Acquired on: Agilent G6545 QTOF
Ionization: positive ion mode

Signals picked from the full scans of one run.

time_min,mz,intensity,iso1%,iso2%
0.57,162.974,6.7e4,-,-
0.57,178.946,4.9e4,-,-
0.57,124.964,4.2e4,-,-
0.57,112.956,4.1e4,-,-
0.57,126.965,2.9e4,-,-
0.57,134.956,2.7e4,-,-
0.58,329.209,4.0e6,16,2
0.58,104.107,1.7e5,-,-
0.58,181.134,8.0e4,-,-
0.58,144.048,7.2e4,-,-
0.58,258.098,6.9e4,-,-
0.58,133.061,6.7e4,-,-
0.58,128.951,6.5e4,-,-
0.58,298.090,4.8e4,14,-
0.58,158.118,4.6e4,-,-
0.58,158.962,4.5e4,-,-
0.58,132.102,3.5e4,-,-
0.58,175.119,3.0e4,10,-
0.58,314.064,2.9e4,-,-
0.58,276.108,2.1e4,-,-
0.59,120.081,2.3e6,8,-
0.59,166.087,1.9e6,9,1
0.59,246.135,7.5e5,11,2
0.59,103.055,2.7e5,7,-
0.59,299.197,2.0e5,16,2
0.59,217.105,9.2e4,8,-
0.59,131.049,9.1e4,9,-
0.59,107.049,7.4e4,9,-
0.59,216.123,6.0e4,-,-
0.59,345.202,4.1e4,19,-
0.59,149.060,3.9e4,14,-
0.59,195.123,3.8e4,-,-
0.59,251.176,3.6e4,18,-
0.59,167.154,3.2e4,13,-
0.59,197.129,2.9e4,-,-
0.59,233.079,2.3e4,-,-
0.59,294.182,2.1e4,-,-
0.60,359.218,4.1e4,21,-
0.61,195.149,3.8e4,16,-
0.61,136.931,2.5e4,-,-
0.61,188.998,2.1e4,-,-
0.62,265.112,5.8e4,15,-
0.62,163.123,7.4e4,11,-
0.62,113.964,2.9e4,8,-
0.62,220.118,2.3e4,-,-
0.63,420.150,2.0e4,22,-
0.64,100.076,5.6e4,7,-
0.64,122.071,4.0e4,-,-
0.66,392.102,5.8e5,17,6
0.67,209.166,3.7e5,13,1
0.67,431.185,5.8e4,23,8
0.68,192.139,2.3e4,-,-
0.69,335.111,8.9e4,14,10
0.69,314.181,3.4e4,-,-
0.70,319.137,2.8e5,12,3
0.70,327.192,4.6e4,20,-
0.70,278.114,4.3e4,14,-
0.71,193.134,2.4e5,12,-
0.71,373.197,3.4e4,-,-
0.71,253.155,2.6e4,19,-
0.71,301.126,2.4e4,19,-
0.72,332.134,2.9e4,16,5
0.74,298.097,6.3e4,16,5
0.74,261.131,4.2e4,13,4
0.74,239.149,3.0e4,14,-
0.74,136.062,2.1e4,-,-
0.75,317.120,2.7e4,16,-
0.77,178.134,2.4e5,11,-
0.78,262.192,1.5e5,17,2
0.78,146.118,2.5e4,-,-
0.79,236.176,6.3e4,16,-
0.79,219.149,4.9e4,15,-
0.79,202.123,3.1e4,14,-
0.80,524.144,1.3e5,22,8
0.82,165.139,3.0e4,13,-
0.85,188.071,1.8e5,13,1
0.85,146.060,2.6e4,12,-
0.86,205.098,1.2e5,13,2
0.90,253.191,3.3e4,16,-
0.90,211.181,2.9e4,15,-
0.91,341.171,6.2e4,19,-
0.96,177.055,2.4e4,15,-
0.96,339.105,3.5e4,-,-
0.98,141.959,8.5e4,-,-
0.98,125.986,2.8e4,-,-
1.00,329.121,3.3e4,15,-
1.02,315.142,2.7e4,17,4
1.05,357.152,2.0e4,18,-
1.06,323.074,4.3e4,15,-
1.06,139.039,2.8e4,10,-
1.08,114.092,4.0e4,-,-
1.08,333.152,2.1e4,15,-
1.15,251.176,3.2e4,17,-
1.21,138.055,6.5e4,10,-
1.23,130.008,2.7e4,-,-
1.24,158.003,9.8e4,-,-
1.24,219.149,9.3e4,15,-
1.25,236.176,1.2e5,16,2
1.30,439.158,1.8e5,19,4
1.30,455.131,3.3e4,20,12
1.32,365.062,2.3e4,22,-
1.33,349.089,8.5e4,17,-
1.34,339.105,3.1e4,18,-
1.35,195.088,1.4e5,9,1
1.36,198.021,2.3e4,12,5
1.37,287.111,4.8e5,12,3
1.38,303.084,4.9e4,13,9
1.38,289.087,3.5e4,13,3
1.38,551.231,2.7e4,25,6
1.54,122.964,1.7e5,-,-
1.54,109.944,3.3e4,-,-
1.61,374.145,6.4e4,20,4
1.62,177.055,9.8e4,11,-
1.62,395.074,9.5e4,18,9
1.62,381.077,2.3e4,20,-
1.63,379.101,5.4e5,16,4
1.63,735.211,1.2e5,33,10
1.63,195.065,4.2e4,11,-
1.69,365.120,4.3e4,18,5
1.69,409.111,2.2e4,18,8
1.76,437.144,3.4e4,25,7
1.79,272.087,2.3e4,27,-
1.79,543.164,2.2e4,27,12
1.79,469.169,1.3e5,20,5
1.80,561.195,3.7e4,28,8
1.81,465.173,2.0e4,42,11
1.82,409.184,6.0e4,19,-
1.82,382.186,2.4e4,21,-
1.84,388.254,2.2e4,22,-
1.85,271.061,1.1e5,16,-
1.85,243.066,7.0e4,16,-
1.85,475.083,2.5e4,30,5
1.86,473.107,3.4e5,20,5
1.86,289.071,1.4e5,16,2
1.86,923.222,4.6e4,45,14
1.86,384.017,2.9e4,23,9
1.86,215.070,2.2e4,18,-
1.87,489.079,4.3e4,25,13
1.87,245.040,2.5e4,30,-
1.88,679.192,3.2e4,33,12
1.90,631.163,2.9e4,33,8
1.93,303.142,1.6e5,12,2
1.93,524.140,3.0e4,28,7
1.93,409.148,2.5e4,22,6
1.93,365.119,2.1e4,17,-
1.98,562.230,2.3e5,29,6
1.98,390.213,3.4e4,21,4
2.02,575.174,4.7e4,30,-
2.03,385.147,5.5e4,19,-
2.03,776.243,2.5e4,32,14
2.05,457.111,3.3e4,26,-
2.06,529.168,4.3e4,26,7
2.08,515.116,7.5e4,24,5
2.08,485.106,3.2e4,24,-
2.08,493.134,2.0e4,25,8
2.10,522.255,2.4e4,27,8
2.11,436.124,3.8e4,-,-
2.11,432.280,2.9e4,21,6
2.12,396.202,5.5e4,22,5
2.14,388.233,3.7e4,19,-
2.15,562.230,4.7e5,30,6
2.16,417.118,2.1e4,29,7
2.17,560.213,6.9e4,32,-
2.19,618.218,2.9e4,34,9
2.19,588.208,2.5e4,33,13
2.20,385.147,2.3e4,-,-
2.21,663.197,6.1e4,33,10
2.24,606.217,2.4e4,35,14
2.25,388.233,3.9e4,23,4
2.25,469.227,3.2e4,23,6
2.28,357.153,7.4e4,15,-
2.31,301.126,5.3e4,14,-
2.32,116.976,7.2e4,-,-
2.32,333.167,3.5e4,19,-
2.32,476.307,3.0e4,22,6
2.33,447.129,3.6e4,26,7
2.33,389.265,2.8e4,19,-
2.33,469.111,2.1e4,23,-
2.33,285.076,2.1e4,22,-
2.36,639.291,4.3e4,37,9
2.36,599.260,2.2e4,35,11
2.36,289.071,2.0e4,17,-
2.38,542.202,6.9e4,31,7
2.39,347.168,1.5e5,14,2
2.40,613.276,1.2e5,34,7
2.42,545.199,2.1e4,30,10
2.43,523.145,4.6e4,27,7
2.44,423.127,6.7e4,19,5
2.44,515.095,2.9e4,25,14
2.44,461.144,2.8e4,-,-
2.45,477.141,3.9e5,23,6
2.45,499.122,1.7e5,24,6
2.45,315.087,1.3e5,17,4
2.45,975.253,3.5e4,46,18
2.45,535.193,2.3e4,37,9
2.46,426.213,3.0e4,25,-
2.47,935.258,4.5e4,49,16
2.47,459.127,1.6e5,22,-
2.47,275.092,2.6e4,18,-
2.47,475.100,2.0e4,23,-
2.48,572.214,1.9e5,30,7
2.48,655.287,8.7e4,38,9
2.50,629.271,7.4e4,33,8
2.50,301.616,3.2e4,31,-
2.51,602.225,7.4e5,32,7
2.51,520.333,2.3e4,26,-
2.53,579.134,4.5e4,28,8
2.54,447.130,3.7e5,24,4
2.54,285.076,1.7e5,17,2
2.55,469.111,1.7e5,23,5
2.55,485.085,4.0e4,26,12
2.55,915.231,3.4e4,47,15
2.55,505.181,2.3e4,47,12
2.56,646.213,3.3e4,34,-
2.56,323.611,2.8e4,34,-
2.57,646.286,6.9e4,35,-
2.60,344.113,2.6e4,22,-
2.60,543.184,2.2e4,-,-
2.60,273.076,2.1e4,18,-
2.60,521.129,2.1e4,27,-
2.60,315.142,2.1e4,16,-
2.61,648.301,6.3e4,34,8
2.61,545.201,3.6e4,30,7
2.63,572.214,2.0e6,28,6
2.63,286.611,3.2e4,36,-
2.66,558.198,6.2e4,29,-
2.67,102.013,5.2e4,-,-
2.68,588.208,7.6e4,32,8
2.70,537.271,2.5e4,33,7
2.71,616.204,2.0e5,30,30
2.72,308.606,2.6e4,32,-
2.75,433.114,1.9e5,22,5
2.75,271.061,9.8e4,15,-
2.75,528.059,2.2e4,33,-
2.77,328.118,2.4e4,23,-
2.77,147.044,2.2e4,11,-
2.78,374.124,2.3e4,21,-
2.78,177.055,2.0e4,12,-
2.81,655.286,5.0e4,38,10
2.82,558.199,6.6e5,30,8
2.82,600.211,5.2e4,29,-
2.84,463.124,1.2e5,23,5
2.84,485.106,6.3e4,27,5
2.84,615.255,2.4e4,-,-
2.85,588.209,5.0e5,31,-
2.85,301.071,6.7e4,15,3
2.85,602.216,1.4e5,31,9
2.85,371.168,2.1e4,19,-
2.86,810.264,5.8e4,40,15
2.86,614.190,3.9e4,32,-
2.87,503.119,9.0e4,27,6
2.87,629.271,9.0e4,34,8
2.87,255.066,3.8e4,18,-
2.87,541.189,2.8e4,27,-
2.89,646.288,4.1e5,35,9
2.90,477.140,6.7e4,24,6
2.90,515.096,2.2e4,24,14
2.90,499.122,2.7e5,22,5
2.90,462.140,2.7e4,-,-
2.93,543.184,1.2e5,26,-
2.94,859.263,3.1e4,43,13
2.95,663.190,6.1e4,29,8
2.95,618.218,4.7e4,34,-
2.96,563.141,1.8e6,25,6
2.96,315.087,2.6e5,17,3
2.96,585.123,2.0e5,28,7
2.96,601.092,3.6e4,29,23
2.96,617.059,3.0e4,32,-
2.96,658.085,2.1e4,32,17
2.97,572.213,2.4e4,-,-
2.98,690.276,4.7e4,40,15
2.99,522.202,4.2e5,24,7
3.00,533.131,3.5e5,25,6
3.00,285.076,1.2e5,17,3
3.00,555.111,4.2e4,27,7
3.00,558.197,2.9e4,-,-
3.00,469.111,6.3e4,23,6
3.00,600.211,4.2e4,30,-
3.00,574.228,3.6e4,34,-
3.00,629.184,2.3e4,32,-
3.01,328.119,2.0e5,19,3
3.01,147.044,1.5e5,8,-
3.01,560.212,4.1e4,33,10
3.01,350.100,3.1e4,23,-
3.02,499.122,6.9e4,24,6
3.02,119.049,3.5e4,10,-
3.03,631.199,2.4e4,-,-
3.05,543.184,3.9e4,-,-
3.05,545.199,3.7e4,29,-
3.05,503.192,2.7e4,26,10
3.06,588.209,1.4e6,31,6
3.06,400.176,4.4e4,25,5
3.06,618.218,4.3e4,32,-
3.10,463.124,1.2e5,22,5
3.10,301.071,6.3e4,18,-
3.12,647.285,9.0e4,31,11
3.12,424.233,4.3e4,26,5
3.14,533.131,3.4e6,24,5
3.14,285.077,7.2e5,17,2
3.14,555.113,4.1e5,26,6
3.14,632.199,3.2e5,30,8
3.14,1087.235,2.1e5,53,26
3.14,591.182,9.3e4,29,8
3.14,571.084,7.6e4,27,11
3.14,628.075,3.4e4,33,16
3.14,621.230,2.7e4,32,10
3.14,691.274,2.5e4,36,14
3.15,896.265,8.8e4,44,16
3.15,270.053,3.6e4,-,-
3.15,552.103,3.5e4,53,-
3.15,549.338,2.8e4,32,7
3.15,601.115,2.2e4,30,-
3.15,603.093,2.2e4,32,-
3.15,686.212,9.8e4,32,13
3.17,586.193,9.0e4,30,-
3.18,563.141,1.9e5,25,5
3.18,585.123,1.7e5,26,6
3.18,542.202,4.1e4,31,8
3.19,556.219,1.4e5,31,6
3.19,345.189,6.8e4,17,3
3.19,358.129,4.4e4,21,4
3.19,177.055,3.2e4,14,-
3.20,700.190,2.3e4,39,-
3.22,507.090,5.1e4,25,7
3.22,485.107,2.0e4,25,9
3.24,519.113,3.0e4,-,-
3.24,143.997,2.2e4,-,-
3.25,287.270,5.1e4,18,-
3.28,570.199,5.5e5,29,7
3.28,301.285,5.7e4,18,3
3.28,549.124,2.7e4,28,-
3.29,483.090,2.6e4,21,-
3.32,186.222,3.2e4,14,-
3.34,519.115,7.1e5,25,6
3.34,271.061,1.8e5,17,2
3.34,541.096,8.0e4,28,-
3.34,557.064,3.9e4,25,9
3.34,614.059,2.5e4,34,-
3.35,614.187,4.9e4,33,16
3.35,563.140,3.1e4,29,8
3.36,278.613,7.5e4,33,-
3.37,556.221,5.5e6,41,7
3.37,629.185,9.5e4,34,11
3.37,624.229,4.7e4,31,10
3.37,288.145,3.8e4,19,-
3.37,341.139,2.8e4,23,-
3.38,588.209,3.2e5,34,7
3.38,317.280,3.5e4,18,-
3.39,608.203,5.1e5,27,9
3.39,354.134,1.7e5,20,4
3.39,549.125,3.9e5,28,7
3.39,301.071,1.4e5,17,3
3.39,571.106,1.1e5,27,-
3.40,171.149,5.2e4,11,-
3.40,283.060,2.7e4,19,-
3.41,445.113,4.1e4,25,7
3.42,572.214,1.9e5,30,-
3.43,632.198,6.8e4,31,8
3.45,600.209,1.1e6,29,-
3.45,300.608,7.5e4,35,-
3.45,539.116,4.7e4,28,-
3.45,622.190,3.4e4,35,-
3.47,184.206,3.4e4,11,-
3.50,579.135,3.1e4,29,9
3.51,445.205,6.8e4,21,4
3.52,602.224,4.4e5,31,6
3.52,453.117,1.8e5,22,5
3.52,883.243,1.2e5,46,13
3.52,469.090,4.5e4,27,10
3.53,431.135,8.1e5,22,4
3.53,269.082,5.1e5,16,2
3.53,516.260,8.9e4,31,6
3.53,489.187,3.5e4,28,7
3.53,586.193,3.5e4,32,-
3.56,594.194,2.6e4,37,7
3.56,742.319,2.2e4,43,12
3.58,619.130,8.6e4,32,8
3.59,285.076,4.4e4,18,-
3.61,572.217,5.9e6,45,9
3.61,288.145,8.7e4,15,2
3.61,151.039,2.2e4,10,-
3.62,549.126,1.4e6,25,6
3.62,301.072,2.8e5,16,3
3.63,571.106,1.2e5,29,-
3.63,644.070,3.8e4,31,16
3.63,349.155,2.7e4,24,-
3.63,603.044,2.3e4,32,16
3.63,587.074,4.2e4,27,11
3.64,646.214,5.5e4,35,9
3.65,299.056,9.9e4,19,-
3.65,547.109,5.0e4,26,-
3.66,569.092,4.7e4,27,-
3.69,586.194,3.1e6,29,6
3.70,255.065,2.0e4,17,-
3.71,608.174,3.6e4,31,54
3.72,616.204,2.5e6,30,7
3.72,638.184,2.2e4,33,-
3.73,594.195,6.3e4,30,10
3.73,555.111,5.9e4,25,7
3.73,642.218,2.4e4,37,-
